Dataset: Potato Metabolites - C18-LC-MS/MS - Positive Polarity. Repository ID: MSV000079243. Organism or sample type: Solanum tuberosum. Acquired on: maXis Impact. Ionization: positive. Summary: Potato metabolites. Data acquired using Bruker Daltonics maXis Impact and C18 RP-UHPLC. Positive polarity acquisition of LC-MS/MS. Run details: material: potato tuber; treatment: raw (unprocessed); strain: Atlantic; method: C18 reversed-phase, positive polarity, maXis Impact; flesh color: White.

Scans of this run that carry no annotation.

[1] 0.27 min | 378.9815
94.9317:9 104.1053:14 191.9467:9 206.8917:8 207.8949:8 208.9740:100 209.9686:8 210.9710:20 212.8487:9 222.9905:17 247.9176:15 248.8969:24 249.9148:8 251.0330:15

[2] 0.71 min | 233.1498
86.0903:20 102.0598:16 120.0354:18 120.8974:18 136.0618:100 136.9101:23 140.0672:28 152.1086:17 162.9066:18 172.0217:17 188.1319:19 189.0443:17 208.9261:23 212.9294:17

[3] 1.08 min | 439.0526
132.9587:13 136.0613:100 148.9539:17 172.9961:13 174.9662:14 187.0073:10 201.9950:10 202.9993:22 205.0034:10 221.0092:10 245.0118:14 246.9897:18 257.0461:10 268.1050:32

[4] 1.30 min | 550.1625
120.0801:27 176.0150:32 192.0087:15 220.0050:31 222.0201:50 238.0143:45 239.0170:14 255.0044:14 321.0699:10 339.0785:36 367.0749:44 368.0724:13 385.0839:100 386.0870:25

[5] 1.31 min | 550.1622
120.0810:50 176.0169:57 178.0167:17 204.0053:15 220.0055:28 222.0200:41 238.0150:61 255.0049:16 339.0775:32 366.0784:14 367.0735:38 385.0838:100 386.0864:30 387.0847:34

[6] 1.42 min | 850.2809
135.0343:3 137.0484:3 152.0567:100 153.0605:10 154.0465:2 284.0980:53 285.1003:6 285.1509:3 286.1047:5 306.0888:3 373.0312:2 488.9750:2 549.1393:3 605.6577:2

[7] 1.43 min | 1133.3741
135.0317:3 152.0560:52 153.0585:7 284.0988:100 285.1033:13 286.1052:4 286.3192:3 306.0805:4 322.0542:5 367.0416:3 379.0848:3 489.0717:3 567.1866:6 567.8970:3

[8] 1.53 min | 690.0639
152.0651:16 181.0507:6 224.9506:6 288.0037:6 329.9658:6 426.9961:7 540.0103:7 543.2654:7 558.0071:7 622.0258:100 622.2064:7 623.0347:16 623.1729:7 624.0327:11

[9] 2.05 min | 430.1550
116.0668:12 127.0395:14 131.0403:12 136.0623:100 178.0719:11 178.9618:10 180.9998:14 262.0020:11 264.0270:10 272.9306:10 290.9196:11 331.2119:11 350.2224:11 353.1749:10

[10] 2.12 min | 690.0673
125.9914:8 163.0432:6 291.9380:6 396.0285:7 402.6800:8 405.4098:6 427.9210:8 455.9775:6 460.9032:10 475.9794:7 540.0015:10 622.0259:100 623.0330:21 664.0260:6

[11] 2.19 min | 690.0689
199.1192:9 293.1215:6 323.9366:7 333.1082:6 350.0848:7 390.4454:6 407.8314:6 463.8661:6 476.3897:6 477.9879:7 539.9941:10 611.9270:6 622.0271:100 623.0287:19

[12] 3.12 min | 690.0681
124.0395:8 182.9713:7 294.0073:10 416.4210:7 460.0926:9 477.8882:8 506.3618:7 530.9345:7 538.4056:9 540.0050:15 622.0275:100 623.0278:20 625.6970:7 639.9067:11

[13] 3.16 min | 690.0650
274.9449:10 289.9474:7 363.7843:7 393.9699:8 441.9155:7 442.8815:7 470.9030:8 477.9947:10 499.8552:7 539.9996:10 540.0397:8 602.0245:7 622.0266:100 623.0340:30

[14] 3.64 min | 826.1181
146.0590:3 159.0933:1 188.0707:43 189.0743:4 205.0968:21 206.0999:3 540.0032:3 622.0282:100 623.0311:15 624.0315:3

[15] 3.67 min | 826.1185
146.0598:3 159.0903:2 188.0703:43 189.0737:6 205.0965:20 206.1006:3 540.0073:2 622.0284:100 623.0332:16 624.0347:4

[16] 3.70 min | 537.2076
110.0754:1 132.0780:1 144.0811:4 146.0605:11 147.0606:2 159.0934:4 160.0959:1 170.0580:1 188.0707:100 189.0744:18 190.0745:2 205.0966:18 206.0996:2 230.0790:1

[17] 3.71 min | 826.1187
97.0331:2 130.1201:2 146.0587:4 166.0784:2 170.0583:3 188.0701:39 188.1281:2 189.0745:3 205.0972:17 206.1027:3 540.0009:3 622.0293:100 623.0319:17 624.0414:4

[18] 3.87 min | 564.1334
86.0957:11 97.0251:20 112.0506:100 130.0453:11 133.0648:12 141.0222:10 145.0265:10 154.0659:10 166.0554:10 176.0348:10 205.9613:10 227.0671:29 405.8625:11 493.0989:15

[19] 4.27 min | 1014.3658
99.0531:8 142.0853:23 160.0958:51 161.1032:9 175.0381:13 207.0647:100 208.0680:16 281.0974:9 322.1464:18 351.1058:9 369.1202:21 370.1178:8 531.1678:12 1014.3671:24

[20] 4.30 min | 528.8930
112.1115:4 129.1382:9 155.1182:2 163.0390:41 164.0418:5 219.1131:2 220.0970:100 221.1000:16 222.1054:2 291.1703:74 292.1732:14 293.1775:3 509.2758:2 527.2847:14

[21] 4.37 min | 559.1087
129.1028:11 135.0455:12 136.0753:8 145.0283:15 163.0389:100 164.0414:16 234.1427:6 330.9894:7 345.0062:5 372.9995:7 378.9880:10 391.0062:6 409.0215:18 411.0208:6

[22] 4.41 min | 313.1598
84.0814:21 86.0953:11 103.0521:14 110.0703:30 111.0721:11 112.0907:11 117.0708:12 120.0792:14 128.1030:11 222.1221:11 223.0209:13 226.1586:19 247.9787:13 313.1606:100

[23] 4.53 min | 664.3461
117.0738:12 129.1032:18 171.1123:30 181.0975:21 186.1234:14 189.0891:12 199.0695:11 199.1089:24 213.0865:18 230.1132:100 231.1179:15 457.2693:16 533.1418:14 664.3408:28

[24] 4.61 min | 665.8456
120.0818:36 129.1018:23 151.0941:12 173.1245:15 175.1284:12 177.0523:30 201.1266:29 215.1390:46 216.1448:12 229.1188:22 243.1337:100 342.2066:33 404.2471:14 475.2949:13

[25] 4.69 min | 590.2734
86.0989:20 110.0715:100 129.1002:40 155.1163:20 198.1234:24 200.1392:37 202.1183:20 223.1556:22 225.1010:26 482.7019:23 533.7364:21 534.2308:44 534.7267:20 590.2700:80

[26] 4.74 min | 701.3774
86.0967:6 136.0775:4 141.1024:7 167.0836:4 169.0985:7 199.1801:20 227.1755:7 279.1328:100 280.1370:18 350.1711:10 455.7779:6 526.7984:5 562.3168:7 598.3572:4

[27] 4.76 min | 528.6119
84.0820:18 91.0507:14 129.0637:21 129.1020:40 136.0753:100 185.1669:20 201.1216:20 207.1131:24 209.0947:14 220.0964:13 222.1150:18 235.1435:25 279.1341:28 293.1847:16

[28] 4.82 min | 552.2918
120.0827:23 129.1066:27 136.0758:100 137.0834:20 143.1183:31 144.1201:18 166.0632:20 182.0782:21 186.1298:17 207.1108:43 208.1217:18 235.1108:19 242.1125:17 279.1317:49

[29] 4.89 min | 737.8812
120.0804:14 129.1003:7 181.0956:6 186.1263:8 199.1069:6 213.0880:7 217.1326:13 230.1130:100 231.1183:9 245.1293:9 346.1783:5 457.2737:7 684.3994:5 737.8801:28

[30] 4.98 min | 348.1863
100.0762:3 112.1128:8 113.1137:2 123.0444:100 124.0471:12 129.1395:5 136.0755:3 137.0600:5 165.0548:16 166.0577:3 222.1126:90 223.1152:13 293.1854:27 294.1873:4
